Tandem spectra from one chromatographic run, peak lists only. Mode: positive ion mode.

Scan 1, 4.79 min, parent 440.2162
84.0787 85
122.0306 143
125.0577 85
130.0792 100
151.0757 98
155.0389 109
155.0835 81
163.0758 262
169.0605 89
169.0942 81
189.0437 85
190.1049 145
217.0327 81
224.1269 205
225.1348 132
245.1542 149
246.1587 107
251.1392 81
252.1222 138
263.1708 81
265.0607 83
272.1715 83
314.1509 87
409.1062 109
415.2126 92
424.1565 109
428.7572 85
440.2195 999

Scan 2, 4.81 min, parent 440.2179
163.0727 100
167.0717 108
174.8765 117
184.0728 105
186.0512 122
203.1178 205
209.0400 178
212.0388 100
224.1264 447
231.1394 139
238.0243 105
252.1217 677
256.1428 178
273.9429 119
288.1624 103
297.1306 203
324.9750 117
338.0914 111
341.2389 105
366.0980 105
379.2275 103
401.1272 111
406.1533 114
408.9969 100
412.2329 130
424.2235 155
438.2342 264
440.2142 999

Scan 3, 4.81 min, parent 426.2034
100.0770 48
124.1032 85
135.0794 50
155.1150 122
177.0864 51
179.0186 46
203.7663 46
214.1331 62
242.1259 47
243.1341 172
246.9720 46
256.1428 126
259.1302 46
261.1278 57
261.1817 46
263.1360 97
264.0529 48
268.0685 51
286.0190 46
299.1422 56
319.1543 46
350.1895 46
360.9683 48
382.1757 47
398.2056 69
422.9879 62
424.2264 999
426.2084 329

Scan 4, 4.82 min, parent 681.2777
148.0013 46
184.0737 70
199.0869 66
210.0407 56
211.1221 59
213.1037 49
222.1010 67
224.1101 65
225.1043 86
226.1081 90
237.1161 64
239.1251 61
268.1188 48
271.1399 68
284.1139 63
285.1256 54
298.1353 47
299.1399 999
300.1432 227
333.1086 54
355.1228 52
358.1244 64
369.1433 124
370.1468 78
374.8884 52
411.1580 90
429.1675 661
430.1716 124

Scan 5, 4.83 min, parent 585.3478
133.0832 89
143.0843 65
177.1117 81
180.0963 62
180.9084 72
184.0697 115
203.0656 73
215.1302 999
216.1378 78
222.0319 62
232.9847 59
241.1449 62
259.1488 143
272.9485 59
281.2142 60
298.1428 73
303.2008 84
347.1801 68
347.2150 70
391.2390 113
392.2397 81
397.0308 62
401.9262 60
418.1947 65
523.3126 78
537.1337 83
567.3281 103
567.3611 137

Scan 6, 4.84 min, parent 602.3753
89.0609 62
133.0861 49
197.1163 49
215.1278 999
216.1281 63
241.1387 35
259.1530 145
303.1798 30
347.2062 46
435.2545 44
479.2907 54
491.9290 31
567.3354 284
568.3409 59
585.3536 165
586.3449 74
602.3732 493

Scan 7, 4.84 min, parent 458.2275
135.0817 185
157.0995 195
163.0726 642
185.0856 162
213.0869 718
222.1132 276
229.0940 207
233.1256 726
234.1291 286
252.1238 875
253.1550 233
263.1398 192
277.1539 610
281.1484 999
282.1464 172
332.1579 276
334.1768 271
337.1361 895
338.1478 177
339.2227 154
412.2223 384
425.2357 192
428.2179 260
430.2343 417
431.2338 172
438.1964 218
440.2141 326
458.2310 293

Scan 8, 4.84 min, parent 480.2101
123.0446 71
184.0748 70
199.0744 54
202.1093 46
202.9581 54
208.9578 53
226.9526 38
249.1200 39
256.1128 38
263.1143 43
266.2910 58
297.1006 43
299.1011 44
302.1747 508
303.1713 62
306.2039 41
312.1283 50
334.1222 39
340.1719 38
363.9778 37
382.3407 103
394.4356 55
405.1518 40
422.2086 60
437.2021 47
438.8988 42
478.1985 297
480.2101 999

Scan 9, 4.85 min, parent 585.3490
89.0581 86
95.0845 84
97.1019 86
104.1052 84
120.9725 67
133.0958 103
177.0375 92
181.0831 71
184.0732 225
215.1292 999
223.0928 80
299.1004 73
303.1802 148
344.9323 73
355.1464 71
373.2910 77
391.2372 101
406.2326 71
411.1656 79
462.9642 73
471.5724 101
497.1898 88
523.2290 94
549.6366 86
565.5248 69
567.3329 114
568.3165 71
580.4971 112

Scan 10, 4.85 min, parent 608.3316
83.0195 100
103.0556 94
104.1048 94
175.0426 94
184.0483 97
184.0722 609
185.0798 89
191.0888 89
201.1074 137
204.0861 94
220.0598 105
243.0565 113
250.1743 118
288.1330 132
293.1341 97
301.1631 148
342.0605 113
343.0603 100
395.6711 118
449.0208 135
451.0330 124
452.6941 105
473.1723 113
479.4258 108
520.2368 213
546.2424 92
605.3345 135
608.3314 999

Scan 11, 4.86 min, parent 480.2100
99.0839 47
123.0457 46
161.0710 64
163.9086 46
172.0756 49
192.0661 52
227.0786 43
229.1013 47
245.0352 42
248.9611 46
250.9499 42
266.2848 187
284.2919 98
302.1746 67
302.3016 95
306.2057 108
337.2074 45
348.9407 64
362.9317 42
365.9594 58
382.3550 53
401.1523 42
409.0790 49
419.0939 52
435.0429 49
453.2257 51
478.1950 391
480.2107 999

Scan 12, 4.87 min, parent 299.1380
81.0732 139
84.0757 97
85.0635 117
111.0734 100
113.0215 81
114.9222 86
131.0827 109
132.0845 89
135.0014 83
161.1314 89
166.9493 97
174.0936 111
183.0905 86
197.0129 103
197.1038 106
200.1045 86
212.1362 136
212.9311 81
215.1459 89
234.0270 111
239.0519 83
239.1195 89
241.1094 89
249.1211 175
254.1346 103
257.1243 195
271.1437 97
299.1361 999

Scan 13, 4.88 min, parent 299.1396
81.0772 172
93.0705 172
95.0846 177
131.0837 196
133.0640 167
157.0145 177
161.0974 229
171.0501 186
182.0863 186
183.0943 172
196.8535 186
201.0345 277
203.1552 205
224.0957 205
225.1012 373
227.1830 172
237.0532 182
237.1062 215
239.1190 344
240.0771 215
241.0991 186
245.0725 244
254.1510 191
257.1339 454
258.1423 196
271.1456 268
283.1059 229
299.1420 999

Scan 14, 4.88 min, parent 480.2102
179.1090 54
186.9452 64
213.0973 54
230.9045 62
238.0710 56
251.1021 57
252.9740 84
256.1821 67
289.1118 71
298.1154 64
303.2307 86
306.2064 91
307.2117 74
318.9620 69
345.2848 76
347.1233 76
353.0455 61
353.1248 64
379.1873 57
380.3307 93
417.1562 64
418.7533 56
463.1990 61
474.0785 56
475.6600 64
478.0908 76
478.1907 504
480.2084 999

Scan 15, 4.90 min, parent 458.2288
151.0724 209
157.0916 248
163.0751 794
213.0870 269
224.1256 266
231.1119 251
233.1257 404
235.1531 230
252.1214 684
253.1273 220
281.1484 839
282.1577 294
291.1211 174
328.9519 195
332.1540 376
334.1760 468
337.1335 670
410.2130 273
412.2186 776
413.2290 460
424.2255 191
428.2080 266
429.2170 209
430.2357 999
438.2003 390
450.8354 202
456.2244 294
458.2292 330

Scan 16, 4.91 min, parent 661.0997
83.0180 197
125.0147 270
152.0268 380
155.0260 771
169.0021 298
182.0967 361
186.0451 314
187.0559 187
194.0971 181
198.0301 254
201.0728 184
216.0776 317
242.0860 197
243.0945 295
305.0925 184
335.1355 219
356.0907 323
384.1002 206
400.0967 314
416.1111 999
418.1046 342
447.1352 190
611.1141 676
612.1192 523
613.1267 758
614.1333 574
615.1411 285
661.0971 555

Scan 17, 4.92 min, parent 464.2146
103.0377 103
104.1053 135
113.0220 110
122.0951 113
132.0809 141
137.1325 103
158.9444 106
160.0710 103
172.8970 116
181.0151 125
215.1153 182
226.8954 110
232.9883 119
239.1044 110
259.0633 110
267.1450 163
272.8777 106
275.2238 116
284.1373 279
298.1505 238
308.2526 113
347.1235 116
378.8518 147
386.9726 116
425.2109 110
431.0067 113
447.1624 110
464.2154 999

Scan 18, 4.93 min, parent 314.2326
83.0857 49
85.0288 336
95.0825 36
96.0866 37
107.0837 40
116.0666 36
144.1008 75
148.0820 37
153.1294 69
154.1329 41
157.0466 47
163.1128 37
171.0767 36
191.0023 38
207.1003 40
217.0701 37
239.0463 39
255.1104 80
255.1633 268
266.0998 44
267.0783 38
269.1313 41
271.8412 42
272.1156 47
286.1269 41
297.1203 69
299.1406 95
314.2360 999

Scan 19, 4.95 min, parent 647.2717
182.0969 199
191.1819 158
198.0798 153
212.0970 191
215.1277 196
240.0935 153
241.0973 153
243.1121 207
253.0978 803
255.1118 298
271.1072 360
272.1084 158
281.0976 169
282.0932 180
283.1046 185
284.1096 196
299.1359 787
300.1352 328
301.1222 180
309.1263 196
313.1169 381
327.1348 177
329.1535 252
331.1449 231
479.2922 153
554.2653 218
629.2576 414
647.2717 999

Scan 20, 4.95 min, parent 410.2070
98.9871 66
123.0426 75
135.0845 74
136.9641 70
137.0585 83
138.0992 77
146.0662 87
151.0779 145
156.0991 87
159.0800 89
197.0982 89
201.1036 161
203.1149 380
204.1164 66
223.0911 112
227.0937 79
231.0708 72
231.1124 226
232.1254 97
308.0240 87
313.1632 70
317.2005 68
321.0344 68
339.1154 85
341.0896 91
348.1551 89
368.9229 77
410.2121 999

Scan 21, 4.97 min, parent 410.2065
139.0000 115
165.0092 125
178.0331 130
180.0840 110
183.0169 117
197.0831 94
203.1193 589
206.0513 91
207.8340 104
208.0653 136
220.0535 94
231.1113 99
238.0634 235
240.0965 156
241.0703 97
253.1335 177
253.1936 164
255.0762 91
261.0536 91
265.0292 97
294.0949 347
329.1256 128
337.2589 94
377.1272 136
378.1290 175
389.9815 102
408.2334 170
410.2072 999

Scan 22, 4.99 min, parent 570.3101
104.1071 441
156.1067 205
158.0666 180
161.1328 606
175.1061 165
184.0731 891
193.1234 189
201.1629 185
255.2071 209
256.2156 225
271.2038 245
311.8208 169
350.6959 169
412.3278 369
415.0592 197
431.3364 165
443.1469 213
464.2576 173
472.3534 225
492.2944 185
510.3000 445
511.2988 209
531.2620 165
533.3362 197
538.2950 197
552.3116 225
568.3233 217
570.3053 999

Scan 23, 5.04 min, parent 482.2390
85.0264 43
86.0929 34
104.1059 33
112.0342 58
113.0594 40
151.0772 291
174.1716 38
175.0782 34
181.0851 33
182.1056 53
185.0951 35
195.1013 41
201.0175 36
226.9879 36
240.1299 50
246.1316 39
264.1429 69
285.1944 43
289.1837 118
290.1530 41
306.2066 999
307.0605 45
307.2071 311
308.2222 34
311.1865 45
321.0366 43
321.1371 35
443.1403 88

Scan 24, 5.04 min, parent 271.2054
83.0873 100
93.0661 137
95.0881 158
95.8610 134
98.0673 109
100.0761 115
102.0905 109
107.0901 112
109.0984 197
116.9710 128
119.0853 206
133.1021 112
145.1030 112
147.1178 313
147.1477 109
155.0881 106
164.0363 128
181.0968 137
182.9778 109
183.1166 109
190.1316 143
210.9763 125
211.1506 282
229.2126 146
235.1364 164
240.9720 149
253.1913 334
271.2086 999

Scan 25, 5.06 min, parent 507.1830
104.1061 129
110.0701 111
131.9739 161
136.9210 289
156.9283 120
212.0293 123
232.9790 178
282.1429 134
288.8007 114
327.1727 222
332.1830 166
337.1067 213
343.1359 511
351.1659 161
369.2153 184
399.0679 114
407.1339 240
425.1316 342
443.1398 999
444.1370 137
447.1696 120
457.1499 114
459.1328 120
465.1051 129
466.1633 123
484.1561 234
485.1650 278
505.2164 257

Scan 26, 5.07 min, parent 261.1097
109.1005 62
109.8704 44
115.0769 53
118.0663 34
119.0861 52
130.9990 42
141.0936 49
141.9588 60
155.9771 32
158.9996 44
160.0743 46
169.0190 51
171.1026 49
175.0055 37
201.1075 52
201.1616 35
223.0503 35
245.0631 49
246.0681 22
261.1125 999

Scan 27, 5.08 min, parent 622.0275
104.1076 40
192.8877 61
219.0792 40
225.0980 42
232.0011 40
232.9221 57
246.9194 52
253.1897 49
288.9283 75
290.9255 66
294.9293 42
306.1664 55
309.2560 41
309.9502 42
327.0419 40
355.2664 75
448.3079 342
449.3095 52
455.9974 85
457.9906 128
468.1212 49
475.9953 75
477.9844 93
540.0118 130
558.0203 83
573.2492 46
583.2261 52
622.0298 999

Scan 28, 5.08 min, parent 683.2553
87.0458 250
148.0739 250
183.8927 236
190.0857 620
191.0918 296
215.0886 439
229.0984 356
231.1214 333
234.0889 231
253.0970 240
272.2231 240
283.1211 231
315.0968 342
316.1098 245
317.1072 430
333.1487 736
334.1448 527
396.7604 250
443.1470 240
461.1500 999
479.1626 671
529.2095 671
529.2528 439
547.2225 453
569.1996 282
629.2477 398
630.2324 342
647.2406 296

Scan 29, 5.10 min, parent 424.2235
85.0789 35
89.0610 35
105.0699 29
119.0874 42
145.1029 30
163.0799 93
214.0414 29
214.1324 32
217.1326 56
228.1106 31
232.9689 33
243.1327 113
244.1118 49
244.1418 56
245.1308 144
256.1438 93
257.1410 60
261.1219 46
263.1384 65
300.1670 51
301.1765 32
306.2178 31
318.9630 31
327.0142 29
364.0303 30
397.1714 33
420.1513 30
424.2223 999

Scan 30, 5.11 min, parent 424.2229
98.0820 49
109.0742 49
139.0813 49
159.1084 54
187.1240 110
191.1166 49
215.9522 54
228.1637 46
243.1381 426
244.1311 137
245.1299 106
251.1267 57
256.1489 104
263.1379 155
264.1535 76
265.1487 66
268.0558 49
301.1069 55
302.8650 53
322.2320 64
324.0317 67
331.2233 59
347.1829 56
382.1264 68
401.2686 62
405.1629 55
409.2048 48
424.2209 999

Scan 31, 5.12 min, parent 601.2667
79.0504 140
104.1078 212
110.0702 144
132.8426 178
145.0875 155
162.0542 140
163.1108 155
183.1153 257
184.0716 628
192.8793 136
194.1416 189
199.1026 140
247.1374 144
254.0921 208
282.1904 148
284.1096 242
285.1253 185
299.1365 999
303.1366 310
373.1377 136
414.2266 201
454.1296 193
465.2245 174
564.2849 140
567.3320 140
598.3105 428
599.2656 151
599.3165 185

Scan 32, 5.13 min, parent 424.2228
136.0446 34
142.8363 36
154.0461 44
158.0808 42
185.1080 43
189.1006 30
190.0985 33
214.1360 71
242.1247 41
243.1364 201
244.1218 61
245.1309 55
247.0539 40
256.1463 70
257.1550 41
257.9802 30
263.1389 37
265.1462 38
281.1382 30
289.0182 39
313.2061 58
334.2531 32
337.1857 30
381.0107 32
389.0686 30
399.9235 34
422.2097 45
424.2222 999

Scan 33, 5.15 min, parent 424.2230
86.0994 53
120.0797 53
146.0972 54
158.0832 78
159.0866 101
184.0685 96
185.0483 62
187.0824 82
204.1223 58
214.1078 64
217.0481 62
235.9441 56
243.1366 234
244.1242 86
245.1309 113
249.1260 55
249.1889 68
256.1457 259
271.1381 73
277.1522 49
277.1801 54
305.1483 49
336.1866 55
355.1038 64
382.9365 50
407.1287 63
422.2059 55
424.2222 999

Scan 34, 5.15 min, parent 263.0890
83.0243 137
107.0845 120
145.0987 106
146.0582 78
161.0185 76
167.9951 53
178.9608 84
181.0126 76
182.0874 92
195.0846 90
197.0640 112
201.0186 90
203.1110 140
210.9934 59
212.0530 109
219.1146 101
231.1067 98
236.0380 70
245.1288 73
245.1552 115
247.0246 73
263.0908 999

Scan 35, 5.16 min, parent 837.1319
152.0297 452
155.0269 844
183.0212 543
184.0506 962
187.0575 315
212.0467 625
213.0430 269
214.0462 306
215.1510 292
275.0498 274
296.1348 479
311.1705 260
356.0490 274
356.0870 488
402.0940 566
416.0973 374
419.1248 283
463.2057 301
519.1438 260
562.1255 374
578.1264 780
580.1190 283
788.1718 461
789.1520 999
791.1500 524
792.1686 497
832.8336 260
837.1204 283

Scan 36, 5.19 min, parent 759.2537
163.0390 142
209.0833 74
227.0942 79
235.0623 728
236.0667 79
253.0739 792
254.0755 153
266.0593 76
271.0841 999
272.0814 82
285.0714 323
296.1334 196
297.0696 138
315.0759 424
431.1719 250
462.1986 99
463.1993 93
475.1631 185
519.0759 82
519.1567 958
520.1028 96
520.1622 265
521.1616 122
524.6452 83
537.1611 525
538.1821 160
677.7006 80
757.0575 89

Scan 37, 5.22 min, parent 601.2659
104.1055 176
184.0737 608
210.0795 90
221.1086 48
225.1018 84
226.9604 54
239.1160 50
255.1105 71
255.1420 71
283.1161 60
299.1392 999
300.1431 321
301.1501 139
303.1317 201
312.1485 48
314.2165 65
340.9656 57
428.2669 55
541.0563 59
546.3140 117
564.2009 58
564.3002 250
565.3062 103
567.3233 52
582.3196 245
583.2593 50
587.3380 53
598.3085 64

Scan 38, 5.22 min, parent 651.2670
86.0957 82
104.1101 66
117.0710 60
133.0983 52
145.0632 62
148.0753 146
160.0801 68
183.0563 54
190.0900 72
199.0887 55
201.1147 55
213.0953 60
229.0930 105
235.1056 71
255.1066 77
277.0450 68
285.1142 76
299.1346 156
315.1371 72
317.1190 71
319.1296 77
333.1397 133
335.1198 54
399.1609 54
427.1739 65
428.1483 70
429.1628 102
651.2696 999

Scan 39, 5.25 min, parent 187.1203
84.9569 247
90.9418 80
102.9692 145
117.0721 109
130.9976 73
144.0017 153
145.0114 98
145.9447 131
154.0395 167
163.0084 145
163.0347 116
163.1077 153
165.0122 196
169.1159 102
171.1316 113
181.0092 207
185.0925 174
187.1187 999

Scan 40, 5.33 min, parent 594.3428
104.1058 301
105.1081 71
124.9982 73
130.0856 44
168.0677 73
175.0320 98
184.0735 999
185.0774 75
186.0760 67
193.0234 77
251.1421 48
264.9830 58
275.2374 50
287.1373 58
313.1396 93
329.0763 46
331.0967 37
345.1553 46
370.0345 37
396.1771 52
439.1917 48
501.1541 46
537.1735 54
538.2897 58
556.3054 58
558.3185 133
592.3358 278
594.3438 397

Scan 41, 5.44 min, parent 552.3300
81.0676 31
104.1069 342
123.0768 46
125.0003 140
173.0902 31
184.0736 999
185.0806 62
186.0803 33
187.0719 35
187.1022 33
238.9313 31
258.1102 45
341.2331 46
412.1950 33
445.1607 36
452.2365 80
454.2903 74
468.2469 39
513.1624 39
523.1185 60
528.5010 33
534.3201 135
535.3273 50
552.3323 732

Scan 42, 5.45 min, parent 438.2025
107.0855 61
122.0376 61
123.0955 63
125.0612 86
141.1030 60
163.0750 119
164.0795 88
168.0810 77
175.1095 75
224.1237 67
242.1298 84
242.9760 65
243.1336 91
256.1411 105
257.1130 111
259.1662 67
260.0817 82
263.1439 60
272.1341 61
297.1564 61
298.1585 65
300.0633 65
301.1126 60
329.1745 61
401.6824 67
422.2115 186
424.2228 176
438.2050 999

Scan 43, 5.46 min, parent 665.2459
84.0819 238
162.0764 195
188.0717 197
188.0984 172
205.0972 197
215.0820 166
229.1003 187
233.0924 228
239.1115 146
241.1049 166
283.2437 218
315.1000 341
315.1396 307
334.1158 174
425.1223 149
443.1486 323
455.1637 146
511.1961 407
512.2037 200
529.2103 999
530.2134 571
531.2145 202
629.2269 213
631.2365 453
632.2584 207
647.2216 230
648.2389 177
662.4561 143

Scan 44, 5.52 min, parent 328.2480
81.0707 95
82.0685 88
83.0874 152
85.0273 519
86.0313 137
109.0984 75
117.0702 110
128.0710 68
134.0590 66
141.0741 60
149.1353 146
159.0817 70
159.1171 62
182.0863 66
183.0784 66
197.1345 64
201.1377 70
224.1014 77
227.0682 97
241.0789 113
267.0999 77
269.1790 99
285.0682 64
311.0741 143
311.1913 104
326.1012 110
326.7200 73
328.2504 999

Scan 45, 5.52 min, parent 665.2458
171.0933 160
172.0765 322
187.0884 236
188.0712 644
200.0920 172
214.1086 167
215.0831 299
269.0971 165
311.1044 165
315.0959 403
315.1356 999
316.1021 301
316.1326 185
333.1089 505
334.1164 308
341.1107 223
426.2625 151
444.1458 225
451.1571 162
485.1940 148
488.2694 315
511.1912 568
512.2180 206
528.2024 206
529.2063 992
530.2092 440
531.2233 144
663.2654 158

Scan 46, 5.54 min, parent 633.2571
77.0364 100
148.0655 128
168.9349 90
184.0784 161
224.0658 90
226.1082 108
228.1199 95
238.0697 125
250.8768 95
271.1032 98
272.1360 110
299.1386 999
300.1377 311
329.1331 100
385.2087 115
405.2154 95
419.1699 120
429.1516 123
431.4791 93
438.1927 146
470.2950 98
483.0744 100
487.2208 100
527.0619 93
617.2564 135
631.2365 125
631.2862 151
633.2552 387

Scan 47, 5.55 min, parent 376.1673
124.0492 60
136.0737 78
149.0699 178
150.0814 44
157.0219 62
182.0606 69
187.1207 49
197.1041 62
214.0466 56
227.1485 54
236.0970 45
240.1179 59
242.1299 42
255.1321 54
256.0856 40
268.1077 255
272.0851 87
273.0928 211
274.0938 76
275.0922 41
282.1254 154
283.1246 136
286.0988 65
297.1437 162
298.1536 999
299.1572 240
330.1232 193
374.0787 163

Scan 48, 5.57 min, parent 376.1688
79.0560 81
134.0490 80
137.0661 100
145.0872 75
149.0739 132
176.9372 80
212.1180 97
222.1317 78
235.0867 124
240.1190 156
242.1313 92
254.1271 117
255.1415 95
267.1291 105
268.1095 209
272.0890 134
273.0944 271
274.1030 127
274.1855 76
282.1221 144
283.1265 142
284.1327 97
294.9843 71
298.1518 999
299.1636 351
330.1302 293
339.2309 76
357.1445 76

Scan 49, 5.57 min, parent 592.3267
83.0198 82
104.1070 692
118.0721 121
124.1155 79
124.9984 186
125.0577 114
139.0665 89
164.0481 94
184.0753 726
184.9216 89
199.0405 84
285.0089 94
293.0482 87
295.1891 92
301.1198 121
308.0069 99
356.0500 104
387.0191 97
393.3095 117
396.1805 176
414.2991 317
415.1803 235
436.2963 84
499.0545 136
549.9850 87
577.8039 84
590.3286 89
592.3293 999

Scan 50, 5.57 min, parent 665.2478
120.0797 638
129.1012 563
162.0549 242
190.0856 238
206.0438 229
206.0997 246
213.0800 273
233.0914 282
246.1192 290
269.0871 242
297.1233 361
299.1407 277
315.0965 999
315.1359 876
316.1418 383
333.1156 871
484.3660 242
489.3022 418
496.1605 374
587.2142 255
629.2100 339
631.2468 832
632.2445 400
640.2883 269
647.1868 379
649.7919 304
661.3374 282
663.2593 286

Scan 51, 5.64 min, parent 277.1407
95.0877 90
100.9911 68
120.0811 56
123.1214 110
159.1081 102
193.0044 99
197.0448 82
205.0132 73
207.0426 51
217.0774 93
225.0950 96
240.0975 34
261.1454 54
277.1416 999

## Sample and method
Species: Homo sapiens
MS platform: maXis 4G
Study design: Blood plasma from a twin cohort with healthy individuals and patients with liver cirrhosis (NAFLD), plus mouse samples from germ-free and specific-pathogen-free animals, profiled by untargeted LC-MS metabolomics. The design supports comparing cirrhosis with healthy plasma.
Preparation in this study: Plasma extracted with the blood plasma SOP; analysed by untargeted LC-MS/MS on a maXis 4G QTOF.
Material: blood plasma
Clinical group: healthy
Title: Nobel twin study blood plasma
